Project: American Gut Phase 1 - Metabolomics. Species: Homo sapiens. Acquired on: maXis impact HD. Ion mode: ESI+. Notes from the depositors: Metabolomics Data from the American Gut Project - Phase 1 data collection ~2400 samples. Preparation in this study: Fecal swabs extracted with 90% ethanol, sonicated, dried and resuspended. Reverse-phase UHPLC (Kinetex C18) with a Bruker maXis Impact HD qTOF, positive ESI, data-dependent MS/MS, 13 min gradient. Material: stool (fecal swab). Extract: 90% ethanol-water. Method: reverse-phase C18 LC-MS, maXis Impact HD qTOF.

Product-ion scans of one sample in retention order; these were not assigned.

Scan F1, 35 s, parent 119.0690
#m/z	Rel. Int.
92.0487	100
96.9945	59
98.9633	49

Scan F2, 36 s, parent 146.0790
#m/z	Rel. Int.
90.0527	31
103.0500	4
112.9737	5
122.0173	6
122.0458	6
124.0059	7
128.0699	100
130.0459	3
134.0323	5

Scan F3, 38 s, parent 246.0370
#m/z	Rel. Int.
98.0582	9
132.0663	8
139.0729	6
162.0372	6
166.1209	7
174.0463	9
178.0449	8
199.1509	9
205.0318	10
246.0357	100

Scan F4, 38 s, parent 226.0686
#m/z	Rel. Int.
106.9922	8
109.1008	9
117.9783	9
147.0661	10
163.0561	10
165.0547	7
186.9486	12
204.9161	7
216.0603	10
226.0695	100

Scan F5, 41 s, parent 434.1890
#m/z	Rel. Int.
169.0950	11
207.0602	5
220.0939	5
237.7509	5
246.1185	6
267.1856	5
316.9654	5
346.0487	6
416.1971	8
434.1888	100

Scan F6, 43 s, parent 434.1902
#m/z	Rel. Int.
127.0350	6
129.1364	8
169.0981	16
212.0918	9
273.0896	6
280.9505	8
305.1116	6
388.1711	9
391.0032	7
434.1881	100

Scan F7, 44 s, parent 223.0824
#m/z	Rel. Int.
74.9773	3
79.0520	3
105.0695	4
134.0568	8
153.0409	13
159.9679	3
162.0553	100
163.0590	8
176.0364	4
206.0484	4

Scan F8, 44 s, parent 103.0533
#m/z	Rel. Int.
102.0511	13
102.1269	5
103.0537	100

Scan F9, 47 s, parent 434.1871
#m/z	Rel. Int.
169.0988	7
215.0872	7
247.0524	5
268.9868	5
272.1436	7
282.0566	5
288.0376	5
392.1742	10
416.1831	10
434.1893	100

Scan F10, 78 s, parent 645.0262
#m/z	Rel. Int.
288.9125	48
293.0552	50
340.9806	46
383.2687	100
468.0201	54
530.9078	50
531.2084	71
568.9851	46
643.0110	48
643.2501	85

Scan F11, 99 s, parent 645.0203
#m/z	Rel. Int.
228.9122	76
229.9597	59
326.9182	88
385.4389	71
468.0429	54
475.8996	68
568.0021	100
568.9014	63
584.3326	66
592.3139	59

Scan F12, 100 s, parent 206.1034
#m/z	Rel. Int.
115.0547	7
118.0641	14
132.0813	6
144.0785	4
146.0599	23
147.0610	8
159.0895	8
185.0306	4
188.0703	100
189.0731	11

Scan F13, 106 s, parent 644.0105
#m/z	Rel. Int.
208.1041	9
225.9905	11
304.8719	8
341.2430	11
362.9686	13
375.8029	9
473.0377	10
519.9084	11
598.9625	9
644.0093	100

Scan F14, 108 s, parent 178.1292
#m/z	Rel. Int.
84.9598	33
91.0502	61
95.0497	24
119.0482	100
146.9729	33
149.0216	67

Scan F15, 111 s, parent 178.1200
#m/z	Rel. Int.
91.0562	12
119.0461	13
121.0334	6
123.0816	6
130.9662	5
138.1580	5
152.9462	5
157.0620	7
158.9555	5
178.1234	100

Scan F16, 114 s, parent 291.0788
#m/z	Rel. Int.
76.0417	4
113.1311	4
144.1019	6
231.0749	4
231.0953	4
242.9556	5
249.0436	5
263.0855	5
265.0942	4
289.0880	100

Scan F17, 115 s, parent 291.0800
#m/z	Rel. Int.
151.0255	2
195.0201	2
231.0855	10
231.9956	4
241.0527	3
247.0687	3
265.0940	3
284.0810	2
289.0869	100
291.0842	24

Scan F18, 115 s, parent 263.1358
#m/z	Rel. Int.
84.9036	5
86.0952	3
93.0687	3
132.1056	4
187.9922	4
235.1367	4
238.9180	3
261.0926	3
261.1306	100
263.1353	28

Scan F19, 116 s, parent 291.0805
#m/z	Rel. Int.
231.0848	8
289.0894	100
291.0840	22

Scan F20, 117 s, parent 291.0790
#m/z	Rel. Int.
151.0294	2
195.0539	2
221.0685	2
231.0868	6
232.0952	3
265.0930	2
289.0893	100

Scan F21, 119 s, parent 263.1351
#m/z	Rel. Int.
233.0719	2
261.1294	100
263.1359	27

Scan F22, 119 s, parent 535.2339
#m/z	Rel. Int.
260.9703	5
261.1289	16
275.1548	4
277.1142	4
287.1096	4
297.0918	100
298.0974	20
451.9177	4
506.0797	5
533.2685	4

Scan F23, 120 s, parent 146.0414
#m/z	Rel. Int.
97.0637	20
115.0086	13
118.0354	19
121.9659	17
126.0452	22
127.0490	28
133.0343	49
135.0499	54
142.0358	22
146.0426	100

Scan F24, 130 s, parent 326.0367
#m/z	Rel. Int.
153.0548	10
192.1522	11
233.0339	13
246.0425	18
279.9956	41
282.0486	10
284.1609	11
286.1127	10
311.1320	14
326.0393	100

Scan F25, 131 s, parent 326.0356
#m/z	Rel. Int.
106.0541	11
226.0984	15
233.0369	18
248.0793	10
261.0331	11
264.0037	11
279.9928	20
308.0234	18
308.1136	11
326.0388	100

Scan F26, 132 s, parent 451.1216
#m/z	Rel. Int.
130.0837	5
147.1099	13
168.1216	5
182.0769	5
273.0761	5
290.1211	6
331.1703	12
341.7039	5
417.0104	5
451.1217	100

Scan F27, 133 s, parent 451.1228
#m/z	Rel. Int.
130.0876	4
142.9389	3
147.1121	9
182.0859	4
231.1078	3
275.1481	3
331.1760	9
337.0720	3
433.1093	3
451.1201	100

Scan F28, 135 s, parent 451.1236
#m/z	Rel. Int.
207.0308	5
213.0935	7
291.0217	6
321.1234	6
327.0553	6
331.1639	14
332.1736	7
435.2080	6
449.1956	6
451.1192	100

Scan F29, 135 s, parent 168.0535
#m/z	Rel. Int.
84.9634	5
117.0367	4
125.0269	5
125.9888	4
129.0801	4
139.0526	23
146.0406	11
159.0112	4
160.0739	4
168.0552	100

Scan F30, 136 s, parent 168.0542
#m/z	Rel. Int.
107.0866	2
126.0449	12
135.0476	6
139.0512	12
142.0393	3
148.0573	24
155.0474	2
162.0107	3
163.0226	3
168.0547	100
